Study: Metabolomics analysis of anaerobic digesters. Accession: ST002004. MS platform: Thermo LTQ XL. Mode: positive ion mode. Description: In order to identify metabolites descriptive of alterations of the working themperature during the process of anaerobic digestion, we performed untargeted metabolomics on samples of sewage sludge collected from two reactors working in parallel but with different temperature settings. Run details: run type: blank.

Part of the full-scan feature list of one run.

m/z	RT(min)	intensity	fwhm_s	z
346.080	10.66	1.6e4	13	-
174.042	10.66	1.6e4	18	-
286.138	10.66	1.5e4	6	-
195.918	10.66	1.5e4	11	-
262.516	10.66	1.5e4	9	-
196.901	10.66	1.4e4	20	-
288.203	10.66	1.3e4	21	-
196.904	10.66	1.2e4	19	-
89.079	10.66	9.3e3	14	-
288.117	10.67	5.8e4	9	-
288.121	10.67	2.3e4	11	-
222.005	10.67	2.0e4	29	-
242.030	10.67	1.4e4	5	-
595.197	10.67	1.2e4	17	-
171.539	10.67	9.2e3	7	-
422.004	10.69	1.3e4	9	-
104.992	10.69	1.1e4	8	-
305.586	10.70	1.8e4	7	-
286.045	10.70	1.1e4	5	-
166.106	10.72	1.4e5	114	-
257.968	10.72	2.1e4	49	-
139.992	10.72	1.2e4	27	-
162.989	10.72	1.2e4	39	-
60.044	10.73	2.3e5	21	-
287.121	10.73	2.7e4	11	-
527.193	10.73	1.6e4	40	-
98.975	10.75	5.5e4	19	-
594.205	10.75	2.3e4	11	-
286.135	10.75	2.0e4	22	-
286.091	10.75	2.0e4	26	-
104.992	10.75	1.5e4	19	-
260.957	10.75	1.4e4	21	-
326.057	10.75	1.2e4	14	-
338.967	10.76	3.1e4	17	-
120.966	10.76	2.5e4	11	-
193.142	10.76	1.3e4	20	-
286.183	10.76	1.3e4	7	-
164.106	10.77	5.7e4	12	-
164.104	10.77	3.1e4	25	-
285.973	10.77	1.9e4	89	-
166.113	10.77	1.6e4	34	-
154.977	10.77	1.0e4	14	-
223.010	10.77	9.3e3	27	-
593.201	10.79	7.9e4	42	-
98.975	10.79	5.5e4	5	-
260.044	10.79	3.1e4	32	-
200.019	10.79	2.7e4	7	-
202.056	10.79	2.4e4	19	-
240.999	10.79	2.1e4	18	-
431.206	10.79	1.8e4	26	-
201.072	10.79	1.7e4	4	-
199.180	10.79	1.5e4	81	-
211.505	10.80	2.1e4	9	-
268.082	10.80	1.8e4	19	-
247.129	10.80	1.3e4	26	-
98.965	10.80	1.1e4	29	-
268.091	10.80	1.0e4	9	-
288.117	10.82	7.0e4	19	-
200.027	10.82	3.4e4	21	-
219.036	10.82	1.3e4	8	-
139.999	10.82	1.2e4	11	-
235.944	10.82	9.8e3	10	-
158.012	10.83	2.3e5	64	1
269.101	10.83	3.1e4	14	-
200.030	10.83	1.3e4	8	-
149.023	10.83	8.9e3	13	-
180.978	10.85	1.3e5	30	-
183.549	10.86	1.7e4	8	-
298.994	10.86	1.6e4	34	-
184.062	10.86	1.2e4	7	-
268.098	10.88	9.1e4	11	-
448.141	10.88	1.7e4	14	-
166.051	10.88	1.3e4	55	-
269.096	10.88	1.2e4	8	-
193.142	10.88	1.1e4	14	-
326.067	10.89	1.2e5	21	-
286.106	10.89	8.5e4	23	-
309.099	10.89	5.5e4	29	-
120.966	10.89	2.4e4	26	-
278.955	10.89	1.4e4	28	-
261.144	10.89	1.3e4	6	-
346.079	10.89	1.3e4	25	-
200.105	10.89	1.1e4	16	-
64.015	10.91	1.1e5	28	-
286.136	10.91	2.1e4	4	-
320.523	10.91	1.6e4	7	-
237.969	10.91	1.4e4	23	-
324.044	10.91	1.0e4	11	-
98.975	10.92	6.3e4	6	-
305.589	10.92	2.8e4	28	-
114.091	10.92	1.9e4	12	-
383.098	10.92	1.6e4	17	-
165.109	10.94	2.0e5	9	-
349.499	10.94	2.0e4	11	-
130.492	10.94	1.7e4	14	-
324.562	10.94	1.3e4	4	-
291.964	10.94	1.1e4	8	-
149.117	10.94	8.1e3	6	-
268.097	10.95	8.6e4	9	1
305.588	10.98	2.4e4	19	-
